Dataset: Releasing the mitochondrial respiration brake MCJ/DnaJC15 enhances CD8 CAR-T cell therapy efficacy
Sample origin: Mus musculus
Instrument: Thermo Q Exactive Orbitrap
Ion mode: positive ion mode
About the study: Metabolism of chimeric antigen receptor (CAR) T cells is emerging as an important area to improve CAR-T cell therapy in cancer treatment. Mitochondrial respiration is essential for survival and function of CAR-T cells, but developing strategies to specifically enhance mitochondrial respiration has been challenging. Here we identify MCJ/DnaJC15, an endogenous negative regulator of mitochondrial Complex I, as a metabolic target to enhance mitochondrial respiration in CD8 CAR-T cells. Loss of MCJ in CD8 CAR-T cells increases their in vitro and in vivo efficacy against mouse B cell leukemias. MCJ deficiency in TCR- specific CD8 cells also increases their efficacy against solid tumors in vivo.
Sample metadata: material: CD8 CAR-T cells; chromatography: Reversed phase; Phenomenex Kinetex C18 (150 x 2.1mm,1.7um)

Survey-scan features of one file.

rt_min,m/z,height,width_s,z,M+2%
2.43,279.159,1.7e6,2,1,-
2.44,81.045,2.6e6,2,-,-
2.46,163.117,1.6e6,2,2,-
2.49,81.045,2.4e6,4,-,-
2.53,429.377,1.2e6,7,-,-
2.55,428.374,4.8e6,7,-,-
2.55,81.045,2.9e6,2,-,-
2.55,83.061,1.2e6,1,-,-
2.56,478.322,2.0e7,5,1,6
2.56,463.343,1.3e6,3,2,-
2.57,160.112,2.0e6,5,-,-
2.57,239.664,5.9e6,5,2,-
2.57,110.020,2.6e6,4,-,-
2.61,74.096,1.6e6,27,-,-
2.61,688.521,2.1e6,3,1,9
2.63,644.495,3.3e6,3,1,7
2.64,600.469,4.3e6,3,1,7
2.65,556.442,4.5e6,3,1,6
2.65,74.096,1.6e6,5,-,-
2.66,512.416,4.4e6,3,1,5
2.67,468.390,3.7e6,3,1,-
2.67,473.345,1.3e6,3,1,4
2.68,424.363,2.3e6,3,1,3
2.68,429.319,1.3e6,3,1,4
2.69,380.337,1.3e6,3,1,2
2.73,81.045,2.8e6,2,-,-
2.78,81.045,2.4e6,4,-,-
2.82,81.045,2.3e6,2,-,-
2.87,81.045,2.0e6,1,-,-
2.89,477.359,1.5e6,3,2,-
2.89,430.389,3.3e6,7,1,4
2.91,455.345,1.4e6,3,2,-
2.93,74.096,1.3e6,14,-,-
2.93,81.045,2.1e6,1,-,-
2.94,81.045,2.0e6,1,-,-
2.96,716.552,1.6e6,3,1,9
2.97,81.045,2.3e6,2,-,-
2.97,672.526,2.2e6,3,1,8
2.99,628.500,2.9e6,3,1,7
3.01,584.474,3.3e6,3,1,6
3.02,81.045,2.7e6,4,-,-
3.03,540.447,2.6e6,4,1,6
3.04,496.421,2.2e6,3,1,4
3.06,528.393,1.6e6,3,2,-
3.07,81.045,2.4e6,4,-,-
3.08,506.379,1.7e6,4,2,-
3.10,484.366,2.3e6,4,2,-
3.11,81.045,2.2e6,2,-,-
3.11,462.353,1.8e6,3,2,-
3.15,81.045,2.2e6,4,-,-
3.17,81.045,2.1e6,2,-,-
3.17,774.594,1.5e6,4,1,11
3.18,81.045,2.1e6,3,-,-
3.19,730.568,2.0e6,4,1,9
3.20,686.542,2.5e6,4,1,9
3.20,81.045,2.4e6,2,-,-
3.22,642.516,2.9e6,4,1,8
3.23,81.045,2.5e6,2,-,-
3.24,598.489,3.1e6,4,1,7
3.24,81.045,2.1e6,1,-,-
3.25,81.045,2.6e6,2,-,-
3.26,554.463,2.9e6,4,1,6
3.28,74.096,1.2e6,3,-,-
3.29,81.045,2.6e6,2,-,-
3.29,510.437,2.4e6,4,1,-
3.30,466.410,1.5e6,4,1,4
3.33,81.045,2.3e6,2,-,-
3.36,81.045,2.1e6,3,-,-
3.38,81.045,2.0e6,2,-,-
3.38,81.045,2.0e6,3,-,-
3.43,81.045,1.9e6,4,-,-
3.48,81.045,1.9e6,2,-,-
3.51,81.045,2.0e6,3,-,-
3.54,81.045,2.1e6,3,-,-
3.60,81.045,2.2e6,1,-,-
3.61,81.045,2.2e6,2,-,-
3.63,81.045,1.8e6,2,-,-
3.65,81.045,2.1e6,1,-,-
3.67,81.045,2.1e6,2,-,-
3.74,81.045,2.1e6,5,-,-
3.77,226.952,3.8e6,2,1,-
3.77,74.096,2.7e6,1,1,-
3.77,90.977,1.6e6,2,-,-
3.77,848.539,1.3e6,2,1,15
3.77,758.570,2.4e7,4,1,14
3.77,780.552,7.5e6,2,1,15
3.77,144.982,5.1e6,3,1,52
3.77,784.586,3.6e6,4,1,-
3.77,102.128,3.1e6,2,1,-
3.77,732.555,2.3e6,4,1,-
3.78,90.507,1.8e6,1,-,-
3.78,118.086,1.6e6,1,-,-
3.78,130.159,1.3e6,3,1,-
3.78,223.988,2.9e6,4,1,-
3.78,145.170,2.9e6,1,-,-
3.79,154.990,3.7e6,1,-,-
3.79,73.532,3.4e6,1,-,-
3.79,184.986,5.1e7,2,1,38
3.79,131.534,3.2e7,1,-,-
3.79,91.505,1.6e7,2,-,-
3.79,94.045,1.5e7,2,-,-
3.79,100.510,1.1e7,1,-,-
3.79,112.520,8.1e6,2,-,-
3.79,141.959,7.0e6,1,1,60
3.79,140.996,5.1e6,1,1,37
3.79,156.991,4.7e6,1,1,47
3.79,82.537,3.4e6,1,-,-
3.79,226.012,3.2e6,2,1,30
3.79,188.979,3.0e6,2,-,-
3.79,91.009,2.0e6,2,-,-
3.79,145.954,1.7e6,2,-,-
3.79,92.504,1.7e6,2,-,-
3.79,332.916,1.3e6,1,-,-
3.79,111.020,2.3e8,2,1,6
3.79,112.018,9.3e7,2,1,4
3.79,99.512,2.5e7,2,-,-
3.79,139.988,2.0e7,2,1,44
3.79,111.522,2.0e7,2,-,-
3.79,207.018,1.4e7,2,1,39
3.79,132.531,1.4e7,2,-,-
3.79,90.526,1.2e7,2,-,-
3.79,111.519,7.7e6,2,1,17
3.79,165.991,5.9e6,2,1,40
3.79,115.964,4.2e6,2,-,-
3.79,132.035,3.2e6,2,-,-
3.79,151.035,2.0e6,2,1,16
3.79,133.530,1.6e6,2,-,-
3.79,184.002,1.6e6,2,-,-
3.79,95.044,1.6e6,2,-,-
3.79,117.960,1.6e6,3,-,-
3.79,185.983,1.5e6,2,1,75
3.79,143.981,1.4e6,2,-,-
3.79,390.773,1.4e6,2,2,-
3.79,133.033,1.4e6,2,-,-
3.79,100.014,1.4e6,1,-,-
3.79,119.528,1.3e6,2,-,-
3.79,289.889,1.3e6,2,-,-
3.80,89.507,4.7e7,1,-,-
3.80,182.985,2.5e7,2,1,1
3.80,141.959,1.1e7,2,1,40
3.80,406.748,9.6e6,3,2,-
3.80,398.762,9.2e6,2,2,-
3.80,125.986,8.0e6,2,1,-
3.80,167.013,7.9e6,1,1,-
3.80,122.547,7.3e6,2,-,-
3.80,109.522,7.0e6,2,-,-
3.80,163.991,3.9e6,3,1,-
3.80,102.536,3.9e6,2,-,-
3.80,89.008,3.5e6,2,-,-
3.80,130.533,3.3e6,4,1,-
3.80,205.017,3.1e6,3,-,-
3.80,90.009,3.0e6,8,-,-
3.80,181.988,2.4e6,2,-,-
3.80,98.014,1.5e6,2,-,-
3.80,411.770,1.4e6,2,2,-
3.80,406.250,1.3e6,2,-,-
3.80,98.512,2.3e7,1,-,-
3.80,81.521,2.2e7,2,-,-
3.80,154.990,1.5e7,6,1,-
3.80,110.522,8.6e6,6,1,49
3.80,130.522,3.1e6,3,-,-
3.80,118.528,1.8e6,3,-,-
3.80,180.990,1.5e6,2,-,-
3.80,68.993,1.4e6,2,-,-
3.80,419.756,1.3e6,2,2,-
3.81,110.020,8.7e7,1,1,1
3.81,89.507,4.7e7,1,-,-
3.81,90.507,3.9e7,3,-,-
3.81,109.023,5.9e6,6,-,-
3.81,88.509,2.4e6,9,-,-
3.81,119.014,1.7e6,3,-,-
3.81,195.993,1.7e6,4,-,-
3.81,113.964,9.8e6,2,1,-
3.82,89.507,4.1e7,3,-,-
3.82,110.521,2.0e6,7,-,-
3.82,102.034,2.1e7,3,1,-
3.82,116.524,1.8e6,3,1,-
3.82,167.999,1.8e6,3,1,-
3.82,149.988,1.6e6,2,-,-
3.83,98.512,1.9e7,2,-,-
3.83,110.020,7.5e7,2,-,-
3.84,118.528,1.3e6,1,-,-
3.84,98.512,1.5e7,2,-,-
3.84,112.018,1.5e7,2,-,-
3.85,81.521,7.2e6,2,-,-
3.85,90.507,5.4e6,1,-,-
3.85,158.003,2.7e6,2,-,-
3.86,113.964,7.5e6,2,-,-
3.86,89.507,3.1e7,2,-,-
3.87,113.017,1.7e6,2,-,-
3.88,110.020,4.3e7,1,-,-
3.88,158.003,3.4e6,6,-,-
3.89,113.964,6.8e6,5,-,-
3.90,89.507,2.6e7,3,-,-
3.90,282.910,2.0e6,9,-,-
3.90,98.512,1.3e7,3,-,-
3.90,90.507,2.9e6,4,-,-
3.91,110.020,3.7e7,1,-,-
3.91,102.034,9.1e6,3,-,-
3.92,110.020,4.1e7,4,-,-
3.95,102.034,8.2e6,2,-,-
3.96,98.512,1.1e7,2,-,-
3.96,113.964,5.1e6,1,-,-
3.97,110.020,2.8e7,3,-,-
3.97,111.020,1.0e7,4,-,-
3.98,113.964,4.8e6,2,-,-
3.99,98.512,1.1e7,2,-,-
4.00,81.521,4.7e6,3,-,-
4.01,110.020,2.2e7,2,-,-
4.03,110.020,1.9e7,2,-,-
4.04,89.507,1.5e7,2,-,-
4.04,98.512,1.1e7,5,-,-
4.04,102.034,6.5e6,3,-,-
4.04,90.526,3.5e6,6,-,-
4.04,182.985,2.9e6,2,-,-
4.05,81.521,4.2e6,2,-,-
4.06,113.964,4.4e6,3,-,-
4.06,186.956,1.5e6,2,-,-
4.06,98.512,1.0e7,2,-,-
4.06,112.018,2.3e6,2,-,-
4.07,89.507,1.4e7,2,-,-
4.07,99.512,1.3e6,3,-,-
4.09,199.988,2.8e6,3,-,-
4.10,110.020,1.6e7,3,-,-
4.10,89.507,1.3e7,2,-,-
4.10,98.512,9.1e6,1,-,-
4.10,98.512,9.6e6,2,-,-
4.10,102.034,5.6e6,2,-,-
4.10,111.020,5.3e6,2,-,-
4.10,81.521,4.0e6,2,-,-
4.11,111.020,5.4e6,3,-,-
4.12,99.512,1.3e6,1,-,-
4.13,130.967,1.5e6,5,-,-
4.14,90.526,3.5e6,7,-,-
4.14,186.956,3.3e6,5,-,-
4.15,110.020,1.4e7,1,-,-
4.15,89.507,1.3e7,1,-,-
4.15,102.034,4.8e6,2,-,-
4.15,130.967,1.6e6,2,-,-
4.16,81.521,3.7e6,4,-,-
4.17,89.507,1.3e7,2,-,-
4.17,98.512,1.0e7,1,-,-
4.17,171.993,2.9e6,22,1,-
4.18,199.988,3.7e6,16,1,-
4.18,186.956,3.7e6,8,-,-
4.18,130.967,1.7e6,6,1,-
4.18,176.972,1.4e6,15,-,-
4.18,110.020,1.4e7,4,-,-
4.18,89.507,1.3e7,2,-,-
4.18,158.961,1.3e7,25,1,1
4.21,89.507,1.3e7,2,-,-
4.21,102.034,4.2e6,5,-,-
4.23,89.507,1.4e7,1,-,-
4.23,98.512,1.1e7,1,-,-
4.23,182.985,3.0e6,5,-,-
4.24,110.020,1.3e7,1,-,-
4.24,111.020,3.4e6,3,-,-
4.24,90.526,3.5e6,2,-,-
4.24,98.512,1.1e7,2,1,-
4.25,89.507,1.5e7,3,-,-
4.25,81.521,3.5e6,4,-,-
4.25,98.512,1.1e7,1,1,-
4.26,110.020,1.2e7,3,-,-
4.28,182.985,3.3e6,3,-,-
4.28,98.512,1.2e7,2,-,-
4.28,89.507,1.5e7,1,-,-
4.28,81.521,3.4e6,3,-,-
4.29,98.512,1.2e7,1,-,-
4.30,89.507,1.5e7,2,-,-
4.30,110.020,1.2e7,3,-,-
4.30,102.034,3.3e6,3,-,-
4.31,98.512,1.3e7,2,-,-
4.31,90.526,3.6e6,6,-,-
4.33,89.507,1.5e7,1,-,-
4.33,110.020,1.1e7,2,1,-
4.33,182.985,3.3e6,6,-,-
4.33,89.507,1.6e7,2,-,-
4.34,98.512,1.3e7,2,1,-
4.34,113.964,4.4e6,2,-,-
4.34,81.521,3.4e6,3,-,-
4.36,110.020,1.1e7,2,-,-
4.37,89.507,1.6e7,2,-,-
4.37,98.512,1.3e7,1,-,-
4.38,110.020,1.0e7,1,1,-
4.38,102.034,2.6e6,2,-,-
4.38,182.985,3.4e6,2,-,-
4.39,89.507,1.5e7,2,-,-
4.39,81.521,3.1e6,5,-,-
4.40,98.512,1.3e7,1,-,-
4.40,110.020,9.9e6,2,-,-
4.41,102.034,2.4e6,16,-,-
4.42,113.964,4.0e6,4,-,-
4.42,90.526,3.6e6,3,-,-
4.42,182.985,3.4e6,23,-,-
4.42,141.959,2.7e6,9,-,-
4.42,186.956,2.2e6,4,-,-
4.42,110.020,9.1e6,2,-,-
4.43,89.507,1.5e7,2,-,-
4.43,90.526,3.6e6,2,-,-
4.43,99.512,1.3e6,2,-,-
4.44,89.507,1.5e7,2,-,-
4.45,110.020,8.2e6,2,-,-
4.46,98.512,1.3e7,4,-,-
4.46,158.003,2.6e6,22,-,-
4.47,154.990,2.3e6,11,-,-
4.47,98.512,1.2e7,3,-,-
4.48,186.956,2.1e6,9,-,-
4.48,99.512,1.3e6,1,-,-
4.49,89.507,1.4e7,3,-,-
4.51,89.507,1.4e7,4,-,-
4.52,98.512,1.1e7,1,-,-
4.52,110.020,6.6e6,1,-,-
4.53,110.020,6.3e6,2,1,9
4.54,90.526,3.5e6,6,-,-
4.54,81.521,3.0e6,2,-,-
4.56,98.512,1.2e7,2,-,-
4.56,110.020,6.1e6,2,-,-
4.56,81.521,3.0e6,2,-,-
4.59,81.521,2.9e6,2,-,-
4.59,141.959,2.8e6,10,-,-
4.60,98.512,1.1e7,4,-,-
4.60,90.526,3.6e6,3,-,-
4.60,89.507,1.2e7,1,-,-
4.60,145.035,1.4e6,37,-,-
4.61,81.521,2.7e6,2,-,-
4.62,90.526,3.4e6,2,-,-
4.62,89.507,1.2e7,6,-,-
4.66,110.020,4.6e6,2,-,-
4.67,98.512,1.1e7,4,-,-
4.67,90.526,3.4e6,5,-,-
4.68,110.020,4.1e6,1,1,-
4.69,99.513,1.3e6,2,-,-
4.69,89.507,1.1e7,2,-,-
4.69,158.003,2.9e6,20,-,-
4.69,141.959,2.9e6,6,-,-
4.69,110.020,4.1e6,2,1,-
4.71,98.512,9.9e6,3,-,-
4.72,90.526,3.2e6,1,-,-
4.72,89.507,1.1e7,2,-,-
4.73,89.507,1.0e7,1,-,-
4.73,81.521,2.7e6,1,-,-
4.74,113.964,2.5e6,9,-,-
4.76,89.507,1.0e7,2,-,-
4.76,98.512,9.6e6,2,1,-
4.77,89.507,9.2e6,1,-,-
4.78,141.959,2.8e6,4,-,-
4.80,98.512,8.9e6,2,1,-
4.80,110.020,3.2e6,2,-,-
4.80,182.985,2.6e6,3,-,-
4.81,89.507,9.7e6,3,-,-
4.84,98.512,8.5e6,4,-,-
4.84,81.521,2.7e6,3,-,-
4.85,89.507,9.1e6,2,-,-
4.86,89.507,9.4e6,2,-,-
4.87,89.507,8.9e6,1,-,-
4.88,89.507,9.0e6,1,-,-
4.89,90.526,3.5e6,4,-,-
4.90,89.507,8.4e6,2,-,-
4.90,81.521,2.5e6,1,-,-
4.91,98.512,7.7e6,3,-,-
4.91,90.526,3.1e6,1,-,-
4.92,81.521,2.6e6,1,-,-
4.92,90.526,3.1e6,1,-,-
4.92,81.521,2.6e6,2,-,-
4.93,81.521,2.7e6,2,-,-
4.96,81.521,2.6e6,3,-,-
4.99,186.956,1.3e6,1,-,-
